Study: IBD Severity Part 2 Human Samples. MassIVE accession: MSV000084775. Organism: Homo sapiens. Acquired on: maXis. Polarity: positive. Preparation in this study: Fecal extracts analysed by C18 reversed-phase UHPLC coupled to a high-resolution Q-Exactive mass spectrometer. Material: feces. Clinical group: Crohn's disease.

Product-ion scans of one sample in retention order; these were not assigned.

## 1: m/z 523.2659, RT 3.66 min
523.272(100%)
520.263(17%)
521.267(13%)
520.768(12%)
180.100(8%)
133.085(6%)
305.184(5%)
521.186(4%)
126.089(3%)
504.169(3%)
398.137(3%)
391.149(3%)
116.069(3%)
166.086(2%)
501.187(2%)
315.175(2%)
443.138(2%)
127.099(2%)

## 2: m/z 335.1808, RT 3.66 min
164.070(100%)
136.074(78%)
124.075(20%)
169.098(13%)
159.116(12%)
147.082(12%)
180.100(10%)
146.062(9%)
83.085(9%)
145.097(9%)
105.068(8%)
133.064(8%)
275.139(8%)
143.083(7%)
171.116(7%)
123.042(7%)
127.048(6%)
142.077(6%)

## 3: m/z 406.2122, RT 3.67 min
406.217(100%)
403.710(5%)
403.209(3%)
89.059(2%)
404.211(2%)
133.086(2%)
177.112(2%)
144.078(1%)
233.073(1%)
381.698(1%)
196.086(1%)
404.179(1%)
166.088(1%)
251.077(1%)
129.050(1%)
321.120(1%)
381.195(1%)
262.129(1%)

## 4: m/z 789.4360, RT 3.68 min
789.445(100%)
305.186(1%)
89.060(1%)
133.085(1%)

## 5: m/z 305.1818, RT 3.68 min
180.102(100%)
124.075(34%)
108.080(30%)
120.081(28%)
138.091(18%)
121.087(17%)
95.084(16%)
162.091(14%)
245.163(13%)
122.094(8%)
181.106(6%)
110.096(5%)
166.086(5%)
134.096(4%)
246.165(4%)
200.142(3%)
107.072(3%)

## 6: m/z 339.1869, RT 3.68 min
164.070(100%)
136.075(76%)
137.078(11%)
165.072(10%)
182.080(9%)
83.087(5%)
180.103(4%)
126.090(3%)

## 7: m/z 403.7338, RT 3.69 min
381.195(100%)
177.112(89%)
89.060(88%)
144.076(78%)
110.069(62%)
133.086(48%)
277.099(43%)
240.115(36%)
381.698(31%)
251.079(30%)
166.090(27%)
262.122(26%)
232.129(24%)
343.135(22%)
361.143(22%)
234.111(21%)
134.089(20%)
180.104(20%)

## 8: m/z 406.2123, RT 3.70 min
406.217(100%)
403.710(8%)
403.208(3%)
404.210(3%)
133.087(1%)
89.058(1%)
361.146(1%)
180.103(1%)
233.067(1%)
168.101(1%)
177.112(1%)
298.073(1%)
126.090(1%)
277.113(1%)
144.077(1%)
116.068(1%)
247.133(1%)
391.214(1%)

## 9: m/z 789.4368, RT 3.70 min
789.445(100%)
305.184(2%)
180.101(2%)
306.192(1%)
134.091(1%)
469.179(1%)
787.346(1%)
133.086(1%)

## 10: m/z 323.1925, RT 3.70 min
108.080(100%)
180.102(74%)
124.075(17%)
138.091(17%)
121.088(16%)
168.102(14%)
245.163(13%)
181.104(9%)
120.080(9%)
95.085(8%)
150.089(7%)
122.094(7%)
156.103(6%)
162.090(6%)
148.077(6%)
166.085(5%)
109.084(5%)
91.054(5%)

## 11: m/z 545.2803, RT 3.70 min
545.286(100%)
542.278(12%)
180.101(8%)
542.776(7%)
543.278(5%)
404.219(4%)
543.192(3%)
239.150(3%)
305.192(3%)
144.076(2%)
166.089(2%)
529.305(2%)
293.185(2%)
256.130(1%)
542.231(1%)
349.175(1%)
84.046(1%)
526.193(1%)

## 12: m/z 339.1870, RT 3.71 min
164.070(100%)
136.075(57%)
182.080(11%)
137.079(7%)
180.100(5%)
140.071(5%)
165.074(5%)
108.081(4%)
105.070(3%)
125.077(3%)
122.060(3%)

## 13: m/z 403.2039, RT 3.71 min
403.210(100%)
206.082(29%)
89.058(24%)
180.104(20%)
401.152(18%)
133.086(18%)
343.150(18%)
361.141(17%)
205.049(16%)
224.093(16%)
343.135(15%)
377.170(14%)
138.092(14%)
131.086(14%)
359.152(13%)
385.163(13%)
341.140(12%)
400.219(12%)

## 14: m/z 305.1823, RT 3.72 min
180.101(100%)
120.081(37%)
108.080(36%)
124.075(35%)
121.088(27%)
138.091(27%)
162.091(16%)
245.164(15%)
166.086(14%)
95.085(14%)
181.104(11%)
110.096(7%)
122.095(7%)
134.096(6%)
67.053(5%)
172.112(4%)
93.070(4%)
217.169(4%)

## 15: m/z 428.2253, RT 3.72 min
428.231(100%)
425.723(5%)
425.221(5%)
426.222(2%)
133.086(2%)
89.060(1%)
166.090(1%)
144.077(1%)
177.112(1%)
403.207(1%)
301.121(1%)
180.102(1%)

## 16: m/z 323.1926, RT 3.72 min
108.080(100%)
180.101(79%)
168.101(31%)
138.091(21%)
124.075(20%)
156.102(15%)
245.164(15%)
166.086(12%)
162.091(9%)
109.084(9%)
181.106(9%)
95.085(8%)
120.079(8%)
121.087(8%)
150.091(7%)
169.106(3%)
110.095(3%)

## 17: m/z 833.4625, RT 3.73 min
833.472(100%)
305.185(1%)
180.102(1%)
507.262(1%)
133.086(1%)
177.113(1%)

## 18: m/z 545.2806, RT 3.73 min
545.286(100%)
133.086(37%)
256.127(20%)
404.217(20%)
180.102(20%)
542.279(19%)
89.059(17%)
177.112(17%)
543.255(12%)
87.043(12%)
529.297(11%)
345.178(11%)
199.094(8%)
126.091(8%)
113.062(7%)
527.287(6%)
542.802(6%)
117.090(6%)

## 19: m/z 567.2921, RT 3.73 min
567.299(100%)
564.291(13%)
564.792(7%)
565.295(5%)
133.085(3%)
180.103(2%)
89.058(2%)
565.790(2%)
305.182(2%)
556.305(2%)
417.196(2%)
168.100(2%)
565.241(2%)
177.116(1%)
564.218(1%)
287.149(1%)
349.186(1%)
547.307(1%)

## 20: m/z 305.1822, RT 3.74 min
180.101(100%)
121.088(40%)
108.080(40%)
124.075(39%)
120.081(39%)
138.091(32%)
95.085(19%)
162.092(13%)
245.164(12%)
181.105(10%)
67.054(8%)
166.086(8%)
122.094(6%)
96.081(5%)
217.169(5%)
93.069(5%)
107.073(4%)
110.095(4%)

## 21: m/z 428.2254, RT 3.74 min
428.231(100%)
425.725(6%)
425.223(5%)
426.224(2%)
89.059(2%)
133.086(1%)
177.111(1%)
166.089(1%)

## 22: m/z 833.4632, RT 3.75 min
833.472(100%)
507.263(1%)
180.100(1%)
305.185(1%)
508.273(1%)
89.059(1%)
455.674(1%)
182.080(1%)
830.367(1%)
484.229(1%)
345.180(1%)
831.462(1%)

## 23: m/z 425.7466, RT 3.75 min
89.058(100%)
133.085(74%)
180.101(62%)
144.075(56%)
403.206(46%)
166.088(39%)
177.110(38%)
168.103(34%)
126.090(34%)
424.209(30%)
210.116(30%)
218.099(28%)
423.246(27%)
196.087(25%)
240.113(24%)
230.137(22%)
305.185(21%)
181.103(20%)

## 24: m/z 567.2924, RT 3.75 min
567.299(100%)
564.289(11%)
564.796(8%)
565.295(4%)
180.102(4%)
133.086(3%)
565.172(2%)
565.214(1%)
89.060(1%)
306.185(1%)
126.091(1%)
239.153(1%)
565.710(1%)
440.164(1%)
492.196(1%)
535.192(1%)
392.142(1%)
545.103(1%)

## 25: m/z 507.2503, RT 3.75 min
507.256(100%)
391.174(46%)
180.102(43%)
489.245(33%)
373.162(26%)
392.176(18%)
355.152(14%)
311.163(14%)
285.143(13%)
329.167(12%)
181.103(12%)
120.082(11%)
505.236(11%)
375.180(10%)
419.243(10%)
490.264(9%)
181.049(9%)
393.186(8%)

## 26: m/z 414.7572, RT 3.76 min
133.086(100%)
89.059(61%)
177.113(48%)
221.136(35%)
166.089(35%)
144.076(32%)
180.101(31%)
102.068(18%)
395.156(18%)
413.123(18%)
349.146(17%)
87.044(16%)
377.129(16%)
124.083(15%)
413.169(15%)
188.102(14%)
270.125(14%)
413.252(13%)

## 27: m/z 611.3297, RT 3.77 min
611.338(100%)
470.265(68%)
345.181(58%)
486.260(40%)
343.166(28%)
344.171(25%)
471.267(22%)
609.326(15%)
346.185(13%)
180.100(13%)
487.265(13%)
468.248(7%)
591.316(6%)
608.311(5%)
469.258(5%)
608.821(5%)
466.233(4%)
488.266(4%)

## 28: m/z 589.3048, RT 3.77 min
589.312(100%)
586.303(26%)
586.803(9%)
133.086(8%)
89.060(4%)
180.102(4%)
587.303(3%)
177.115(3%)
239.147(3%)
587.221(2%)
116.071(2%)
437.241(2%)
155.067(2%)
95.051(2%)
221.134(2%)
305.187(2%)
169.101(2%)
187.107(2%)

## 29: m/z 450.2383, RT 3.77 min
450.243(100%)
447.235(7%)
447.736(6%)
448.236(3%)
133.086(2%)
144.077(1%)
177.111(1%)
89.058(1%)
188.102(1%)

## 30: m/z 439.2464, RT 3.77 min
133.085(100%)
89.060(76%)
177.112(68%)
144.077(48%)
166.089(20%)
221.139(15%)
134.089(9%)
265.166(8%)
131.068(6%)
80.053(6%)
305.156(5%)
175.099(5%)
375.202(5%)
124.081(5%)
188.103(5%)
391.196(5%)
102.068(5%)
437.228(4%)

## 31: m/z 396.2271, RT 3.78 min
180.101(100%)
295.146(17%)
181.105(15%)
195.093(8%)
215.118(8%)
120.080(8%)
138.092(5%)
163.034(4%)
121.088(3%)
147.045(3%)
134.097(3%)

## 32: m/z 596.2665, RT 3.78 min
292.097(100%)
180.101(21%)
293.095(12%)
470.184(9%)
274.083(9%)
294.097(8%)
89.060(7%)
320.127(7%)
256.079(7%)
131.087(7%)
437.233(7%)
471.183(7%)
152.070(6%)
120.081(6%)
297.159(6%)
181.107(6%)
594.286(6%)
563.326(6%)

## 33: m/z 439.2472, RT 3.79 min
133.086(100%)
89.059(78%)
177.111(55%)
144.077(43%)
166.090(20%)
221.139(16%)
188.103(11%)
134.089(8%)
90.062(8%)
131.069(6%)
265.163(6%)
375.200(6%)
87.044(5%)
80.054(5%)
283.174(4%)
435.223(4%)
178.114(4%)
210.114(4%)

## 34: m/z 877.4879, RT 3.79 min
877.499(100%)
180.101(1%)
873.557(1%)
133.084(1%)
305.182(1%)
134.089(1%)

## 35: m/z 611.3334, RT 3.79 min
611.339(100%)
470.266(56%)
486.258(48%)
345.180(36%)
471.268(18%)
609.331(10%)
608.315(10%)
487.262(9%)
180.102(8%)
344.173(7%)
343.163(6%)
346.184(6%)
133.086(4%)
89.058(4%)
608.812(4%)
472.269(3%)
126.092(3%)
484.253(3%)

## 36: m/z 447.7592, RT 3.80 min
133.085(100%)
144.077(78%)
177.111(60%)
89.059(55%)
180.103(52%)
425.224(44%)
166.088(44%)
221.137(30%)
188.104(30%)
134.090(23%)
284.137(20%)
87.043(19%)
277.101(18%)
425.723(18%)
218.098(18%)
284.181(15%)
320.115(15%)
426.230(15%)

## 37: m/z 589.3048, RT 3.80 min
589.312(100%)
586.306(12%)
586.805(9%)
587.311(6%)
133.086(5%)
177.112(3%)
89.059(3%)
156.076(2%)
587.256(2%)
263.140(2%)
243.121(2%)
587.217(2%)
180.102(2%)
72.082(2%)
293.185(2%)
131.070(2%)
283.098(2%)
437.238(1%)

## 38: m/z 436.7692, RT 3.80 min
89.059(100%)
133.085(85%)
177.112(62%)
144.076(36%)
166.089(29%)
221.138(21%)
180.103(9%)
102.066(8%)
126.091(8%)
87.044(7%)
435.229(7%)
122.064(6%)
435.151(6%)
90.064(6%)
265.162(5%)
309.195(5%)
120.080(5%)
280.120(5%)

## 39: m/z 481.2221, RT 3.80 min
458.226(100%)
450.245(79%)
458.728(43%)
180.100(21%)
176.108(19%)
447.232(15%)
348.159(15%)
450.744(15%)
479.220(14%)
259.087(13%)
436.211(12%)
478.228(12%)
414.198(12%)
233.067(11%)
447.736(10%)
436.712(10%)
251.080(8%)
289.152(8%)

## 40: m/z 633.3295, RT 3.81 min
633.338(100%)
630.831(16%)
630.335(16%)
343.168(14%)
631.341(10%)
469.257(9%)
293.183(4%)
180.103(4%)
89.060(4%)
631.299(4%)
305.186(4%)
344.171(4%)
305.158(4%)
338.112(4%)
631.827(3%)
510.214(3%)
126.090(3%)
243.126(3%)

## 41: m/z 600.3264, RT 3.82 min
597.346(100%)
598.350(30%)
133.085(13%)
89.058(11%)
437.238(8%)
177.113(7%)
180.099(6%)
393.207(6%)
481.261(4%)
261.132(4%)
287.146(3%)
173.080(3%)
598.179(3%)
331.170(3%)
305.159(3%)
243.124(3%)

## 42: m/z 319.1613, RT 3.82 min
148.075(100%)
166.087(56%)
194.080(54%)
106.065(34%)
169.101(31%)
134.059(19%)
149.080(18%)
176.070(16%)
138.093(14%)
195.117(13%)
233.069(12%)
170.106(12%)
157.101(11%)
221.132(11%)
231.152(11%)
207.054(10%)
180.097(10%)
135.068(9%)

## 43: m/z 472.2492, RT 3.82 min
469.248(100%)
469.750(54%)
166.087(53%)
470.250(22%)
144.076(14%)
133.085(14%)
89.059(13%)
177.113(10%)
347.170(7%)

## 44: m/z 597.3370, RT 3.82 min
180.100(100%)
292.093(51%)
305.155(48%)
89.058(48%)
393.209(47%)
349.187(29%)
477.216(29%)
437.236(28%)
547.266(28%)
177.113(26%)
347.134(23%)
133.086(22%)
145.060(22%)
87.042(21%)
150.088(21%)
481.252(21%)
468.187(20%)
219.066(20%)

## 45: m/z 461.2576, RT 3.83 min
133.085(100%)
89.059(71%)
177.112(64%)
144.076(47%)
166.089(42%)
221.138(24%)
188.103(14%)
134.089(9%)
459.147(7%)
265.164(7%)
124.081(7%)
210.116(6%)
175.096(6%)
90.062(6%)
199.094(5%)
261.129(5%)
87.044(5%)
155.098(5%)

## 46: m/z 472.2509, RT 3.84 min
472.257(100%)
469.248(6%)
469.750(5%)
133.085(1%)
166.088(1%)
470.251(1%)
89.060(1%)
144.077(1%)
177.112(1%)

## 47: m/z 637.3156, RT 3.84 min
344.173(100%)
637.323(52%)
343.165(35%)
469.257(26%)
345.176(20%)
512.239(18%)
470.260(10%)
513.242(5%)
468.250(3%)
633.839(3%)

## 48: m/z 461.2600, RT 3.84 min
133.085(100%)
89.059(86%)
177.111(63%)
144.077(53%)
166.090(23%)
221.138(22%)
188.102(14%)
134.090(7%)
122.063(7%)
102.066(6%)
210.116(5%)
87.043(5%)
265.162(5%)
131.069(5%)
331.174(5%)
124.078(5%)
391.196(4%)
349.184(4%)

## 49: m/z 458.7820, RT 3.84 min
133.086(100%)
89.059(81%)
177.112(57%)
144.077(54%)
221.138(16%)
457.236(16%)
166.090(15%)
210.116(10%)
188.104(9%)
131.070(8%)
102.068(8%)
87.043(7%)
199.094(7%)
155.099(7%)
122.064(6%)
349.181(6%)
80.054(5%)
217.103(5%)

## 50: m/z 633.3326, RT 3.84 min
633.338(100%)
469.256(46%)
344.174(35%)
630.329(18%)
512.239(18%)
343.164(13%)
630.833(9%)
470.263(7%)
133.086(6%)
468.254(4%)
631.344(4%)
89.059(3%)
345.171(3%)
177.112(3%)
180.102(2%)
510.226(2%)
631.236(2%)
513.241(2%)

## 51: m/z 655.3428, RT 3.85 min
655.350(100%)
652.345(13%)
652.842(10%)
653.342(8%)
653.219(4%)
652.225(4%)
652.294(4%)
133.086(3%)
653.291(3%)
177.112(2%)
305.186(2%)
610.122(2%)
348.180(2%)
437.232(2%)
293.187(2%)
365.136(2%)
640.286(2%)
288.141(2%)

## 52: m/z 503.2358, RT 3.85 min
480.239(100%)
472.258(95%)
480.739(76%)
472.759(43%)
210.086(39%)
180.101(33%)
126.090(23%)
277.096(21%)
459.143(20%)
481.249(20%)
501.252(18%)
251.080(14%)
500.270(14%)
168.102(14%)
473.258(14%)
166.085(13%)
436.215(12%)
458.225(11%)

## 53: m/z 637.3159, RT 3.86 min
344.173(100%)
637.323(39%)
343.165(33%)
345.176(21%)
469.257(19%)
512.240(15%)
633.841(11%)
634.341(9%)
470.260(6%)
513.244(4%)
346.179(3%)

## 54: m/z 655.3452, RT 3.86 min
655.353(100%)
652.346(26%)
133.086(16%)
652.845(12%)
653.320(7%)
652.281(7%)
653.256(6%)
89.058(6%)
305.182(5%)
653.199(5%)
293.186(4%)
177.109(3%)
393.207(3%)
239.141(3%)
265.141(3%)
433.197(3%)
168.102(3%)
283.177(3%)

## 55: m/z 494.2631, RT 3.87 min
494.270(100%)
491.262(6%)
491.765(3%)
492.264(1%)
133.086(1%)
144.076(1%)
166.089(1%)
89.059(1%)
177.110(1%)

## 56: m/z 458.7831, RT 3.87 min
89.059(100%)
133.086(83%)
144.077(59%)
142.938(52%)
177.112(44%)
103.038(23%)
287.145(18%)
126.092(18%)
180.100(18%)
457.208(17%)
331.166(17%)
265.165(17%)
457.237(16%)
168.102(16%)
456.205(14%)
116.068(13%)
124.080(13%)
393.208(13%)

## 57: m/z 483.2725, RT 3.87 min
133.086(100%)
89.059(78%)
177.112(69%)
144.077(68%)
166.089(40%)
361.186(22%)
221.138(19%)
188.103(17%)
102.068(9%)
134.089(9%)
210.117(9%)
175.095(7%)
480.255(7%)
131.070(7%)
287.148(6%)
328.165(6%)
481.265(6%)
265.163(6%)

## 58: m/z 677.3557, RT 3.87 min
677.363(100%)
674.359(12%)
674.863(11%)
675.351(8%)
674.305(7%)
133.086(5%)
675.258(3%)
481.260(3%)
674.219(3%)
89.060(3%)
393.209(2%)
460.153(2%)
383.198(2%)
642.156(2%)
471.183(2%)
177.111(2%)
671.158(2%)
520.205(2%)

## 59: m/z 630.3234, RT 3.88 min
630.328(100%)
133.084(60%)
89.060(58%)
311.077(44%)
180.100(36%)
177.111(20%)
491.257(17%)
628.260(16%)
627.313(14%)
628.217(13%)
502.256(13%)
305.195(13%)
437.238(13%)
313.087(12%)
339.124(12%)
609.158(12%)
628.764(12%)
221.138(12%)

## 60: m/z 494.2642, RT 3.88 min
494.271(100%)
491.262(7%)
491.764(3%)
492.265(2%)
133.085(1%)
144.076(1%)
89.060(1%)
375.179(1%)
177.112(1%)
166.090(1%)

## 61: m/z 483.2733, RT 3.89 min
133.085(100%)
89.059(66%)
144.077(50%)
177.112(47%)
166.090(35%)
361.188(24%)
221.138(14%)
188.103(14%)
359.195(7%)
210.117(7%)
87.043(7%)
134.088(7%)
124.080(6%)
178.117(5%)
131.070(5%)
122.065(5%)
328.163(5%)
349.141(4%)

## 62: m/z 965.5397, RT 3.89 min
965.551(100%)
311.080(2%)
133.085(1%)
491.251(1%)
492.266(1%)
89.059(1%)
961.610(1%)
962.597(1%)
962.463(1%)
333.066(1%)
505.238(1%)
961.555(1%)
451.151(1%)
963.929(1%)
116.071(1%)
576.253(1%)
596.210(1%)

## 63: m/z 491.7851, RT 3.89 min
133.085(100%)
375.176(87%)
89.060(70%)
177.111(62%)
166.089(50%)
144.077(39%)
188.104(36%)
180.102(27%)
210.117(19%)
376.179(18%)
489.276(18%)
221.136(16%)
469.247(15%)
232.130(13%)
490.238(13%)
254.141(10%)
471.132(10%)
178.115(10%)

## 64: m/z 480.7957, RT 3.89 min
133.086(100%)
89.059(68%)
144.076(49%)
177.113(39%)
166.090(36%)
479.242(19%)
221.137(18%)
188.103(11%)
359.197(11%)
87.044(7%)
180.101(7%)
134.088(7%)
283.173(7%)
287.144(6%)
210.118(6%)
131.069(6%)
265.162(6%)
122.063(5%)

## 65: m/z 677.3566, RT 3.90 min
677.367(100%)
674.855(13%)
674.352(11%)
133.086(10%)
675.358(7%)
675.232(6%)
311.085(5%)
180.101(4%)
658.261(3%)
283.173(3%)
371.233(3%)
333.069(3%)
177.113(3%)
137.060(3%)
293.180(3%)
674.258(3%)
261.131(3%)
552.195(2%)

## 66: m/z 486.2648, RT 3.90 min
361.186(100%)
359.197(77%)
89.059(46%)
133.085(45%)
177.111(23%)
362.191(19%)
180.101(15%)
484.283(15%)
196.108(14%)
360.198(13%)
221.139(12%)
375.179(12%)
343.175(11%)
166.087(10%)
144.078(8%)
134.089(8%)
345.147(7%)
182.089(6%)

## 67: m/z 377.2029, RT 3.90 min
234.149(100%)
117.069(66%)
160.111(66%)
130.085(39%)
91.053(23%)
303.171(22%)
180.101(11%)
134.096(8%)
102.054(8%)
235.154(8%)
116.070(8%)
110.072(7%)
206.115(7%)
131.088(7%)
118.072(6%)
73.063(5%)
120.079(5%)
232.132(5%)

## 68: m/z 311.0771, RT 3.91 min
156.076(100%)
108.044(80%)
92.049(49%)
156.011(23%)
154.061(17%)
141.053(14%)
173.058(14%)
127.050(8%)
65.038(7%)
157.079(7%)
109.047(6%)
155.068(6%)
218.022(5%)
245.103(5%)
93.054(4%)
110.059(4%)
80.049(4%)
230.080(4%)

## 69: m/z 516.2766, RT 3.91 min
516.283(100%)
513.275(4%)
513.778(3%)
514.279(1%)
144.076(1%)
133.085(1%)
89.059(1%)
357.180(1%)
177.110(1%)
166.089(1%)
188.102(1%)

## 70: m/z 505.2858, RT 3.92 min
133.085(100%)
144.076(63%)
89.059(59%)
177.112(54%)
166.089(48%)
221.137(33%)
188.103(24%)
210.116(9%)
87.045(7%)
232.128(6%)
178.115(5%)
134.088(5%)
283.174(5%)
131.070(5%)
502.259(5%)
180.104(4%)
254.144(4%)
239.148(4%)

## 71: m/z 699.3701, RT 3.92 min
699.378(100%)
697.369(11%)
696.371(9%)
696.878(9%)
133.085(7%)
697.866(6%)
696.306(5%)
229.154(5%)
116.069(5%)
697.302(4%)
696.237(4%)
679.305(4%)
494.210(4%)
118.087(4%)
126.093(3%)
613.319(3%)
516.275(3%)
445.185(3%)

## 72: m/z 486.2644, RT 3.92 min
196.108(100%)
359.196(34%)
178.098(31%)
361.188(22%)
180.101(21%)
360.201(15%)
484.291(15%)
110.071(14%)
345.146(10%)
197.112(10%)
89.060(9%)
184.108(8%)
156.080(6%)
126.092(6%)
133.083(6%)
358.192(5%)
108.044(5%)
130.058(4%)

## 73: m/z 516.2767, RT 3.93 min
516.283(100%)
513.274(4%)
513.777(3%)
133.085(1%)
514.277(1%)
144.077(1%)
177.112(1%)
89.059(1%)
188.103(1%)
166.090(1%)

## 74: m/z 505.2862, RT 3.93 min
133.085(100%)
89.059(66%)
144.076(61%)
177.112(60%)
166.089(54%)
188.103(22%)
221.139(19%)
210.115(9%)
178.115(8%)
131.070(8%)
134.088(7%)
265.165(6%)
122.062(5%)
309.189(4%)
180.102(4%)
87.043(4%)
124.080(4%)
90.062(4%)
